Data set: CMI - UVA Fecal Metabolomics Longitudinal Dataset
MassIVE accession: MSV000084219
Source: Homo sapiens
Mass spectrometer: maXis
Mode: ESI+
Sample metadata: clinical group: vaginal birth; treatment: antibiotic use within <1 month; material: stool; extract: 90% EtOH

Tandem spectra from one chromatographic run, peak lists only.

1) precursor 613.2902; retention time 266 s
Product m/z          RA
-----------------------
   613.2948         100
   227.1281          36
   245.0726          34
   245.1397          29
   209.0513          28
    97.1001          27
   227.0598          26
   231.1289          24
   267.0948          23
   125.0989          22
   121.0735          21
   415.2274          21
   319.1042          20
   425.1793          20

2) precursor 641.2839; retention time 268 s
Product m/z          RA
-----------------------
   641.2858         100
   227.0577          48
   227.1277          48
   245.0681          47
   209.0480          40
   263.0826          29
   453.1849          22
   125.0948          14
   153.0201          14
   171.0344          12
   301.0905          12
   471.1943          12
   285.1003          11
   189.1139          10

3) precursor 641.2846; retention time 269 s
Product m/z          RA
-----------------------
   641.2876         100
   245.0707          46
   227.0601          45
   227.1274          44
   263.0809          31
   209.0469          21
   283.0890          15
   171.1014          13
   453.1836          13
    97.0996           8
   125.0952           8
   207.0307           8
   246.0715           7
   319.1053           6

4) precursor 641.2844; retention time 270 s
Product m/z          RA
-----------------------
   641.2877         100
   227.1285          57
   245.0702          38
   227.0598          27
   263.0815          23
   209.0469          15
   171.0325          12
   453.1818          11
   171.0993           9
   228.1314           7
   213.1115           7
   471.1929           6
   249.0624           5
   301.0942           5

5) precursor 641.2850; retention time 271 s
Product m/z          RA
-----------------------
   641.2774         100
   245.0701          78
   227.0580          63
   227.1296          45
   171.0360          19
   301.0905          16
   125.0973          15
   471.1824          14
   533.6813          13
   453.1750          13
   181.0527          13
   192.0635          13
   639.3245          12
   467.2273          11

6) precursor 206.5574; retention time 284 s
Product m/z          RA
-----------------------
   105.0330         100
   160.9926          27
   197.0095          18
   179.0012          13
    95.0493          13
    77.0371          11
   161.9955           6
   106.0344           6
   132.9745           6
   165.9848           5
   198.0117           5
   149.0647           5
   180.0065           4
   146.0186           3

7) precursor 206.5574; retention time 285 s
Product m/z          RA
-----------------------
   105.0338         100
   197.0135          15
    77.0386          10
   178.9994           9
   160.9870           9
   106.0358           8
   165.9933           5
    81.0325           5
   204.0591           3
   195.0564           3
    82.9804           3
   198.0183           2
   182.9975           2

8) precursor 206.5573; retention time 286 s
Product m/z          RA
-----------------------
   105.0336         100
   179.0011          17
   160.9945          12
   197.0118          11
   161.9958           8
   204.0523           7
    77.0382           6
    95.0476           5
   198.0161           4
   180.0063           4
   165.9877           4
   139.0855           4
   176.9995           4
   151.1015           3

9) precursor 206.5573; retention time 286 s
Product m/z          RA
-----------------------
   105.0333         100
   106.0368          14
   179.0005          13
   197.0114           8
    77.0379           7
   160.9933           5
   118.9963           4
   165.0080           3
   185.0061           3
   126.9898           3
   177.1022           3
   195.0502           3
   204.0525           3
   130.9988           2

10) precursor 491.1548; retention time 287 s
Product m/z          RA
-----------------------
   334.0980         100
   105.0339          35
   149.0587          26
   179.0036           9
   197.0094           7
   184.0735           7
   253.0790           7
   267.0544           6
    97.1003           5
   155.1461           5
    95.0492           4
   201.1259           4
   160.9888           4
   334.8045           4

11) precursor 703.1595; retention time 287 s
Product m/z          RA
-----------------------
   407.0554         100
   408.0659          46
   179.0009          41
   197.0115          38
   160.9914          37
   389.0460          29
   409.0562          19
   267.0577          17
   215.0266          14
   285.0612          13
   149.0552          12
   391.0436          11
   699.5003          11
   161.9913          10

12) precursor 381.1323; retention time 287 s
Product m/z          RA
-----------------------
   381.1342         100
   365.3163          13
   101.0605           6
   125.0950           6
   135.0717           5
   295.0884           5
   130.0471           5
   135.1205           5
   334.0980           5
   144.0943           5
   271.2070           5
   340.6954           5
   227.1741           5
   379.3006           5

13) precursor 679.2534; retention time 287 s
Product m/z          RA
-----------------------
   365.1375         100
   337.1050          50
   366.1367          26
   338.1197           8
   149.0583           7
   619.2264           6
   249.0511           6
   367.1396           5
   620.2564           5
   369.1865           4
   197.0117           4
   285.0581           4
   363.2186           4
   677.3741           4

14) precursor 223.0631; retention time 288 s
Product m/z          RA
-----------------------
   105.0342         100
   223.0637          79
   192.0039          33
   209.0104          33
   190.9999          32
   215.0235          25
   178.9978          19
   137.0061          18
   151.0225          18
   187.0955          18
   211.0251          18
   119.0833          17
   191.1708          17
   195.0489          15

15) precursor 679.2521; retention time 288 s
Product m/z          RA
-----------------------
   365.1388         100
   337.1065          79
   366.1388          36
   619.2265          18
   338.1078          14
   197.0124           8
   367.1496           8
   215.0243           7
   469.0523           7
   243.0939           7
   369.2324           7
   191.0723           6
   630.0407           6
   190.9572           5

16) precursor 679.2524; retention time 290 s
Product m/z          RA
-----------------------
   365.1375         100
   337.1040          45
   366.1377          31
   149.0582           9
   367.1403           7
   337.0702           7
   227.1164           7
   619.2342           6
   338.1075           6
   123.0425           6
   201.0296           5
   355.2909           4
   578.2040           4
   675.3649           4

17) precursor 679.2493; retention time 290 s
Product m/z          RA
-----------------------
   365.1357         100
   337.1046          53
   366.1414          35
   338.1137          15
   367.1395          13
   160.9928           8
   105.0345           7
   223.1354           7
   370.2387           7
   619.2172           7
   109.1015           6
   399.2349           6
   327.1835           6
   355.2816           6

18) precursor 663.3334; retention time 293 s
Product m/z          RA
-----------------------
   663.3320         100
   337.1140          43
   373.2330          29
   125.0981          20
   243.0778          18
   250.1113          17
   109.1012          17
   661.4141          16
   351.2154          15
   349.1773          15
   475.2347          15
   368.2134          14
   509.1530          13
   127.0696          11

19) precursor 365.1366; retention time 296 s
Product m/z          RA
-----------------------
   365.1385         100
   215.0235           9
   363.2519           6
   346.1695           6
   127.0765           6
   208.0991           6
   245.0676           6
   359.2693           5
   157.9966           5
   321.1735           5
   320.6644           5
   153.0250           5
   193.1257           5
   101.0616           5

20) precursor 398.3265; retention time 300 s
Product m/z          RA
-----------------------
   398.3307         100
    85.0288          44
   144.1010          11
   388.6697           9
   325.1259           7
   209.1114           7
   150.0636           6
   207.9357           6
   339.2359           6
   372.2199           6
   263.0797           6
   396.2458           6
   166.1310           6
    97.1031           6

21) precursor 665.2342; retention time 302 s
Product m/z          RA
-----------------------
   351.1188         100
   337.1016          25
   352.1322          21
   338.1069          14
   167.1139           8
   369.1947           7
   208.0848           7
   336.1047           7
   391.0832           7
   116.0659           6
   626.3540           6
    89.0582           6
   292.0413           6
   335.2004           6

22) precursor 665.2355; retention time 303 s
Product m/z          RA
-----------------------
   351.1208         100
   337.1050          72
   352.1276          30
   663.4639          10
   353.1299           8
   339.1101           7
   221.1456           7
   338.1056           7
   139.0771           6
   165.0798           5
   136.0620           5
   229.0765           5
   177.1120           5
   490.2250           5

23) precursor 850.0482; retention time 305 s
Product m/z          RA
-----------------------
   807.9999         100
   227.9252          25
   809.0001          22
   228.9121          11
   675.9406          11
   341.2080          10
    89.0605           9
   847.5054           9
   680.6407           9
   208.1293           8
   221.1409           8
   359.9358           8
   563.9637           8
   264.0915           8

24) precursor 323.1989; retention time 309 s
Product m/z          RA
-----------------------
   136.9993         100
   211.0747          20
   109.0047          19
   155.0114          17
   267.1367          16
   193.0637           9
    80.9729           6
   321.1649           5
   138.0029           5
   218.0760           5
   321.2371           4
   162.1325           4
   118.9216           3
   265.0894           3

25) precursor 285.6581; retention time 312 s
Product m/z          RA
-----------------------
   112.9923         100
   163.0780          96
   105.0312          76
   117.0869          76
   162.9459          76
    81.0686          64
   180.9586          64
   193.0085          64
   133.0987          61
   176.9380          61
   104.1053          58
   172.0628          58
   126.0631          54
   173.1293          54

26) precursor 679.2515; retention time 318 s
Product m/z          RA
-----------------------
   337.1055         100
   365.1361          47
   338.1083          14
   366.1422           9

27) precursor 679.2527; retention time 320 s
Product m/z          RA
-----------------------
   337.1057         100
   365.1365          65
   338.1085          20
   366.1379          12
   335.2215           4
   191.1441           3
   179.0672           3
   516.3088           3
   123.1178           2
   677.4013           2
   297.1302           2
   199.1152           2
    89.0613           2
    95.0481           2

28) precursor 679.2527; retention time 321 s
Product m/z          RA
-----------------------
   337.1053         100
   365.1350          52
   366.1375          20
   338.1038          18
   677.3976           9
   337.2302           8
   177.1099           8
   113.0608           7
   199.1211           7
   340.6509           7
   124.0784           6
   423.3529           6
   377.2048           6
   456.3521           5

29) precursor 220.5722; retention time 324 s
Product m/z          RA
-----------------------
   105.0330         100
   215.0234          28
   160.9901          24
   179.0053          14
   209.0670          12
    81.0335          11
   197.0127          11
   106.0366          10
   199.9792          10
   175.1098           6
   133.0889           5
   199.0775           5
   200.1172           4
   209.0117           4

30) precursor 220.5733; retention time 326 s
Product m/z          RA
-----------------------
   105.0334         100
   215.0248          22
   178.9988          21
   160.9904          17
   197.0144          12
   209.0691          10
   163.0763           9
   106.0423           7
   161.1006           7
    95.0494           6
   164.9967           6
   212.9864           5
    96.0571           4
   149.9897           4

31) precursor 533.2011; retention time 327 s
Product m/z          RA
-----------------------
   362.1279         100
   105.0332          44
   163.0758          29
   301.1091          17
   503.1381          12
   179.0017          11
   363.1302          11
   160.9907          10
   197.0119           9
   215.0218           6
   399.1155           5
   504.1419           5
   521.1448           5
   106.0363           3

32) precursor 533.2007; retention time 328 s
Product m/z          RA
-----------------------
   362.1280         100
   105.0334          57
   163.0758          34
   301.1107          22
   503.1383          15
   179.0024          13
   197.0128          12
   363.1324          11
   160.9912          10
   399.1124           7
   215.0226           7
   521.1488           6
   381.1019           4
   106.0375           4

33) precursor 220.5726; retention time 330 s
Product m/z          RA
-----------------------
   105.0336         100
   197.0161          24
   215.0211          23
   160.9921          20
   163.0785          17
   179.0015          12
   147.9880           9
    77.0416           7
   165.9961           7
   209.0685           6
    98.9736           5
   161.0947           5
   107.0638           5
   106.0343           4

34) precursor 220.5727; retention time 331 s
Product m/z          RA
-----------------------
   105.0335         100
   215.0223          25
   179.0013          21
   160.9903          13
   197.0130          12
   106.0348          10
   209.0650           7
   116.9998           7
   163.0755           7
   182.9742           5
    77.0379           4
   198.0156           4
   218.0682           4
   175.1083           4

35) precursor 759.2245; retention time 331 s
Product m/z          RA
-----------------------
   435.0873         100
   197.0129          35
   399.1117          29
   437.0835          27
   160.9904          26
   179.0024          24
   436.0898          22
   417.0793          16
   163.0744          13
   381.0990          10
   215.0222          10
   105.0340           9
   313.0509           8
   438.0975           7

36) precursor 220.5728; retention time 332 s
Product m/z          RA
-----------------------
   105.0328         100
   215.0210          18
   197.0127          18
   180.0086          14
   163.0747          13
    77.0382          12
   178.9977          11
   160.9870          10
   218.0695           9
   214.9973           6
   150.9848           5
   209.0751           5
   144.9955           5
   149.0095           5

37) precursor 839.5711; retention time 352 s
Product m/z          RA
-----------------------
   839.5707         100
   835.6170           4
   836.6247           2
   837.5507           2
    89.0579           2
   177.1145           1
   233.0748           1
   133.0855           1
   818.5987           1
    90.0640           1
   837.6434           1
   134.0878           1
    85.1001           1
   819.5970           1

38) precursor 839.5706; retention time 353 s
Product m/z          RA
-----------------------
   839.5697         100
   835.6256           4
   836.6223           3
   818.5904           2
    89.0601           1
   837.5543           1
   836.0304           1
   177.1118           1
   837.6248           1
   819.6129           1

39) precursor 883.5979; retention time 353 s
Product m/z          RA
-----------------------
   883.5975         100
   879.6450           4
   133.0859           2
    89.0591           2
   880.6454           1
    85.1020           1
   611.3229           1
   881.5369           1
   177.1129           1
   134.0870           1
    90.0636           1
   880.4907           1
   862.6526           1
   881.5851           1

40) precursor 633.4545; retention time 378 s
Product m/z          RA
-----------------------
   633.4552         100
   631.4217           3
   337.1070           2
   575.4118           2
   133.1026           2
   630.4304           2
   630.5170           2
   177.1119           1
   473.3249           1
   173.1220           1
   247.2371           1
   355.2307           1
   127.1452           1
   131.0511           1

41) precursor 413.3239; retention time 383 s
Product m/z          RA
-----------------------
   413.3251         100
   395.2815           3
   179.0048           2
   402.2476           2
   244.2214           2
   109.0884           2
   299.1369           2
   313.3076           2
   259.1715           2
   384.1209           2
   191.0684           2
   232.1154           2
    85.1019           2
   111.0404           2

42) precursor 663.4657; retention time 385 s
Product m/z          RA
-----------------------
   663.4703         100
   337.1073           5
   133.0865           2
   660.3912           2
   661.4558           2
   158.0820           2
   439.2772           2
   366.1331           1
   207.1077           1
   471.2368           1
   230.2070           1
   416.7785           1
   325.2861           1
   575.7114           1

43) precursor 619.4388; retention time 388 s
Product m/z          RA
-----------------------
   619.4395         100
   540.0161           7
   247.9307           6
   338.1179           6
   558.0305           6
   248.9183           5
   229.9209           5
   250.9124           5
   617.3881           5
   267.9471           5
   331.9516           4
   274.9338           4
   349.9628           4
   477.9893           4

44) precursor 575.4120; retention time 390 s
Product m/z          RA
-----------------------
   575.4097         100
   365.1408           8
   573.3294           5
   337.1033           5
   244.8559           5
   215.0003           4
   439.2538           4
   262.1175           4
   416.1155           4
   125.0944           4
   229.0721           4
   415.3545           4
    93.9681           4
   135.1266           4

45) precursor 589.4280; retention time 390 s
Product m/z          RA
-----------------------
   589.4285         100
   107.0882           7
    95.0917           6
   375.2127           6
   494.2906           6
   399.1765           6
   377.7001           5
   184.0325           5
   543.9573           5
   236.9714           5
   257.1397           5
   422.7353           5
   443.2413           5
   337.1110           5

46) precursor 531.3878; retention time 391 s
Product m/z          RA
-----------------------
   531.3881         100
   247.0723           5
   252.1665           4
   205.1522           4
   528.2987           4
   191.1087           4
   224.8997           3
   133.0983           3
   172.9872           3
   177.1150           3
   343.6751           3
   266.1452           3
   495.3093           3
   221.1435           3

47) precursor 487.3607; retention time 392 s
Product m/z          RA
-----------------------
   487.3621         100
   485.1130          10
    75.0428           3
   393.3112           3
   107.0886           3
   278.9881           3
   157.0994           3
   160.1182           3
   189.0466           2
   485.3680           2
   168.9909           2
   242.1360           2
   215.0859           2
    99.0440           2

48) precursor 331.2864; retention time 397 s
Product m/z          RA
-----------------------
   149.0600         100
    95.0868          63
   313.2769          40
   308.9017          29
   239.2387          28
   150.0626          28
   149.9776          19
    85.1015          17
   211.1634          14
   229.0673          14
   141.1679          14
    99.0433          12
   329.1700          12
    77.0070          11

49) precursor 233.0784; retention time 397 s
Product m/z          RA
-----------------------
   233.0764         100
    85.1016          17
   193.0836          12
   119.0885          12
   131.0026          11
   103.9317           9
   229.9967           9
   189.9764           8
   149.9470           8
   153.0164           7

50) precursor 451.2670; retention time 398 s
Product m/z          RA
-----------------------
   451.2677         100
   133.0856          11
   449.2813           7
   114.0704           6
   324.0172           5
   239.1522           5
   293.2186           4
   414.3401           4
   315.0562           4
   233.0795           4
   449.3268           4
   160.9887           4
   195.1162           4
   117.0582           4

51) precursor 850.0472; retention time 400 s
Product m/z          RA
-----------------------
   808.0046         100
   808.9993          22
   227.9254          19
   246.9207          14
   850.0521          14
   675.9972           9
   225.9253           8
   228.9102           8
   245.9397           7
   175.9883           7
   342.9357           6
   247.9261           6
   563.9571           6
   256.9761           6

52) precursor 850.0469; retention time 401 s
Product m/z          RA
-----------------------
   808.0002         100
   809.0128          13
   245.9365          11
   675.9796          10
   246.9209           9
   850.0466           8
   248.9168           8
   227.9257           7
   228.9737           7
   719.4486           6
   810.0156           5
   283.2714           5
   348.9753           5
   451.9491           5

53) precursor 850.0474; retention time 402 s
Product m/z          RA
-----------------------
   808.0002         100
   809.0024          18
   227.9264          10
   850.0495           9
   175.9877           8
   655.9655           6
   228.9080           6
   807.8651           4
   250.9112           4
   247.9298           4
   319.9368           3
    89.0583           3
   177.1137           3
   431.9478           3

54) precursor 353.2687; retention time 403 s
Product m/z          RA
-----------------------
   353.2637         100
    75.0269          24
   313.2947          20
   349.3096          17
   324.1924          17
   351.1778          17
    77.0003          15
   329.2355          14
   342.2140          14
   185.0423          12
    95.0461          11
    81.0656          10
   177.0920          10
   175.0011          10

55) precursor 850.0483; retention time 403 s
Product m/z          RA
-----------------------
   808.0037         100
   808.9960          21
   227.9263          10
   850.0566           9
   543.9636           8
   465.7132           6
   155.9825           6
   245.9362           6
   197.0826           6
   228.9120           6
   328.9642           5
   469.3243           5
   629.0040           5
   487.2940           5

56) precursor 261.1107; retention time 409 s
Product m/z          RA
-----------------------
   261.1077         100
   234.9021          14
   194.0216          13
   235.8830          12
   196.0054          11
   174.9859          10
   106.0331          10
   243.8797          10
   129.0531           9
    98.9545           8
   207.9413           8
   173.8905           7
   188.9801           7
   167.9252           4

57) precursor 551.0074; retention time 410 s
Product m/z          RA
-----------------------
   549.3709         100
    95.0097          43
   376.1747          30
   509.2947          25
   488.2968          25
   372.1233          23
   117.9617          22
   151.1463          21
   188.0959          20
   407.0253          20
   429.9547          19
   431.5070          19
   442.4717          19
   210.1001          18

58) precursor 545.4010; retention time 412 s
Product m/z          RA
-----------------------
   545.4018         100
   431.2364          47
   319.1122          21
   487.3040          16
   375.1826          13
   263.0484          12
   123.0821          11
   133.9746           9
   217.1210           9
   507.4973           9
   238.1772           8
   301.9344           8
   502.3510           8
    93.0681           8

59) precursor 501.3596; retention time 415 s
Product m/z          RA
-----------------------
   501.3580         100
   101.0601           8
   227.1310           7
   175.0360           6
   179.0845           6
   133.0875           5
   125.0329           5
   172.8780           4
   173.1329           4
   203.0229           4
   124.0853           4
   148.0832           4
   191.1710           4
   243.0906           4

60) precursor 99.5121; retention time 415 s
Product m/z          RA
-----------------------
    97.0095         100
    88.0042          59
    98.0069           9
    78.9984           8
    89.0012           7
    96.0088           4
    91.9896           4
    87.0176           3
    79.0186           2
    87.0014           2

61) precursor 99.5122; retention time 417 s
Product m/z          RA
-----------------------
    97.0097         100
    88.0049          99
    98.0063          37
    89.0020          35
    79.0014          14

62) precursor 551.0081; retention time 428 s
Product m/z          RA
-----------------------
   115.9630         100
   133.9744          56
   229.9235          42
   471.9878          41
   337.1028          40
   441.4728          40
   537.9951          35
   480.9901          31
   472.9819          31
   527.9850          31
   536.9969          28
   548.4924          26
   217.0165          25
   537.4943          25

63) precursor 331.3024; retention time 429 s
Product m/z          RA
-----------------------
   149.0594         100
   121.0738          27
    98.9876          23
   145.0844          22
   258.8720          22
   113.0765          20
   131.0895          19
   229.1979          19
   115.0587          18
   306.9036          18
    89.0602          18
   255.1173          18
    99.0611          17
    97.0897          17

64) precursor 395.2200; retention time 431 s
Product m/z          RA
-----------------------
   367.2008         100
   331.1793          77
   313.1679          55
   349.1867          47
   145.0193          41
   331.2133          34
   185.0094          34
   351.1814          31
   369.2070          30
   116.9853          28
   370.2099          27
   142.9601          22
   187.0238          22
   332.1780          21

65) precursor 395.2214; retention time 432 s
Product m/z          RA
-----------------------
   367.1972         100
   349.1892          63
   116.9730          37
   157.0153          36
   184.9833          32
   331.1837          31
   161.1351          30
   351.1941          28
   315.1632          27
   185.0134          26
   313.1694          26
   170.9953          26
   189.0060          24
    85.1000          23

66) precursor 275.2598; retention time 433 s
Product m/z          RA
-----------------------
   275.2576         100
   187.1157          62
   149.0680          60
   173.1156          58
   203.0880          57
   233.1915          53
   251.0384          48
   117.0921          45
   257.0475          45
   239.0031          40
   192.1713          22

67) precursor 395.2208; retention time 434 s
Product m/z          RA
-----------------------
   367.1994         100
   349.1932          85
   174.9896          75
   331.1805          68
   176.9884          43
   369.1944          33
   313.1686          33
   116.9743          31
   351.1894          30
   329.1635          20
   152.9969          19
   177.9945          19
   189.0077          19
    95.0834          17

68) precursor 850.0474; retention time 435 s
Product m/z          RA
-----------------------
   807.9994         100
   809.0025          20
   850.0482          18
   245.9389          13
   810.0262           7
   228.9103           5
   675.9749           4
   182.9686           4
   299.9397           4
   655.9649           4
   243.9413           4
   212.9129           3
   247.9357           3
   313.2097           3

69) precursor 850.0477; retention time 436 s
Product m/z          RA
-----------------------
   808.0029         100
   850.0372          15
   808.9937          13
   299.9254           8
   246.9184           8
   167.9380           8
   248.9134           8
   228.9129           7
   359.9493           7
   675.9797           6
   153.9843           5
   245.9408           5
   676.9803           5
   276.9737           5

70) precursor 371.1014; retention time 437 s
Product m/z          RA
-----------------------
   285.0114         100
   355.0781          69
   331.3035          66
   332.3052          48
   299.0630          35
   313.2990          33
   356.0752          30
   113.0600          26
    77.0043          26
   267.0027          24
    91.0566          23
   281.0559          23
   286.0071          22
   268.9973          21

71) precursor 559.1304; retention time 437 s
Product m/z          RA
-----------------------
   559.1322         100
    89.0582          13
   223.0661          12
   207.0311          12
   207.1365          10
   225.0554          10
   372.1250           9
   123.0419           9
   297.0668           9
   373.1066           8
   157.0163           8
   213.1481           8
   190.0204           7
   535.2600           7

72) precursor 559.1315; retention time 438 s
Product m/z          RA
-----------------------
   559.1357         100
   268.0021          15
   301.0544          14
   225.0425          13
   207.0327          11
   132.9790          10
   357.0647          10
   223.0655           9
   224.9950           8
   180.9999           8
   358.0725           8
   477.9622           8
   101.9476           7
   255.2332           7

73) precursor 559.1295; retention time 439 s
Product m/z          RA
-----------------------
   559.1346         100
   223.0604           9
   225.0538           8
   227.0437           8
   299.0677           8
   355.0754           7
   226.0483           7
   313.2685           5
   263.1352           5
   413.2225           5
   453.9897           5
   373.2073           5
   375.0965           4
   407.1249           4

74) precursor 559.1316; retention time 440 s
Product m/z          RA
-----------------------
   559.1324         100
   107.0850          11
   357.0631          10
   373.1066          10
   361.0575           7
   217.8952           6
   283.1542           6
   327.3378           6
   226.0567           6
   170.1197           6
   382.1739           6
   207.0970           6
   224.0627           6
   355.0737           6

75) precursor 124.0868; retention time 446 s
Product m/z          RA
-----------------------
   124.0846         100
   115.9665          22
   116.9721          14
    97.9533           6
   102.9494           5

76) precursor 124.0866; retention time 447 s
Product m/z          RA
-----------------------
   124.0834         100
   115.9600          30
   116.9726          29
    80.0495          11
    81.0701           9
   107.0485           8

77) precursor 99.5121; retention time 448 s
Product m/z          RA
-----------------------
    97.0098         100
    88.0037          37
    89.0011          19
    98.0057          16
    78.9995          14
    83.9962           8
    83.0420           5
    89.9995           4
    96.9840           4
    95.9473           3
    76.9323           3
    97.1018           3

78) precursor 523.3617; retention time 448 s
Product m/z          RA
-----------------------
   523.3590         100
   521.3361          10
   339.2963          10
   199.0018           9
   521.2922           9
   184.0725           8
   101.0591           8
    75.0430           8
   485.1605           7
   245.1319           6
   236.9009           6
    93.0520           6
   175.0328           6
   347.1949           6

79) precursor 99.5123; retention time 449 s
Product m/z          RA
-----------------------
    97.0100         100
    88.0033          49
    89.0007          17
    98.0104          14
    79.0012          12
    83.9987          10
    79.9971           5
    92.0630           5
    91.0078           4
    92.9505           4
    77.9331           3

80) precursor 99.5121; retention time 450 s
Product m/z          RA
-----------------------
    97.0110         100
    88.0041          52
    78.9996          35
    83.9987          18
    89.0017          10
    97.0404           8

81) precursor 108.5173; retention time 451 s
Product m/z          RA
-----------------------
    97.0103         100
    78.9994          15
    81.0710          14
    96.0103          14
    89.9056          12
    88.0066          11
    82.0647          10

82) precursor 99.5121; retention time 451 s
Product m/z          RA
-----------------------
    97.0099         100
    88.0037          66
    98.0069          27
    89.0006          16
    79.0006          12
    79.9973           5
    86.9406           3

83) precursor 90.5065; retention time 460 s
Product m/z          RA
-----------------------
    88.0049         100
    78.0044          13
    79.0166          11
    78.9985           7

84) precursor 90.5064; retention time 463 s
Product m/z          RA
-----------------------
    88.0036         100
    78.9983          57
    78.9297          22
    84.9401          10

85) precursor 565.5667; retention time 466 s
Product m/z          RA
-----------------------
   282.2795         100
   310.3122          91
   565.5715          78
   327.3364          72
   309.3275          44
   299.3080          29
   337.1111          20
   281.3000          19
   212.0051          13
   284.3089          13
   205.0616          13
   214.1502          12
   311.3098          12
   168.0787          12

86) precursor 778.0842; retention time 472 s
Product m/z          RA
-----------------------
   693.9919         100
   248.9165          25
   736.0286          20
   461.7223          19
   213.1033          19
   243.9463          16
   383.8618          15
   357.0772          15
   223.1033          15
   693.8857          14
   163.1128          14
   262.0022          13
   455.2014          13
   263.1309          13

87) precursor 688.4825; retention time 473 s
Product m/z          RA
-----------------------
   117.0931         100
   186.1244          79
   563.3739          62
   389.2509          59
   157.1229          50
   643.6051          49
   349.2664          48
   313.1918          41
   279.1641          41
   505.3489          40
   109.0639          39
   239.0910          38
   204.1652          36
   562.3603          36

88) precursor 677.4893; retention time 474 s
Product m/z          RA
-----------------------
   365.1383         100
   117.0921          61
   108.0872          56
   337.1017          40
   137.1083          27
   366.1422          18
    87.0434          17
   233.1758          16
   115.0723          14
   162.9071          13
   677.4893          13
   175.1381          12
   338.1048          12
   349.2658          11

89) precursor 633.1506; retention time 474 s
Product m/z          RA
-----------------------
   633.1502         100
   373.0945           8
   357.0686           8
   431.0866           8
   631.4372           7
   355.0653           7
   235.1272           7
   337.1057           6
   227.0461           6
   141.0560           6
   286.0249           6
   375.0943           6
   219.1737           6
   301.0698           6

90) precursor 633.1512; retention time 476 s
Product m/z          RA
-----------------------
   633.1522         100
   225.0411          11
   357.0720           9
   196.9781           6
   268.9986           6
   115.0776           6
   147.0640           6
   224.0580           6
   299.0620           6
   355.0655           6
   372.1139           6
   373.1068           5
   209.0217           5
   197.0760           5

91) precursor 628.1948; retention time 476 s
Product m/z          RA
-----------------------
   371.1040         100
   225.0436          95
   223.0629          77
   355.0718          55
   299.0628          50
   207.0331          42
   266.9998          40
   297.0821          31
   281.0504          31
   356.0761          30
   372.1068          28
   285.0117          27
   224.0646          26
   429.0877          22
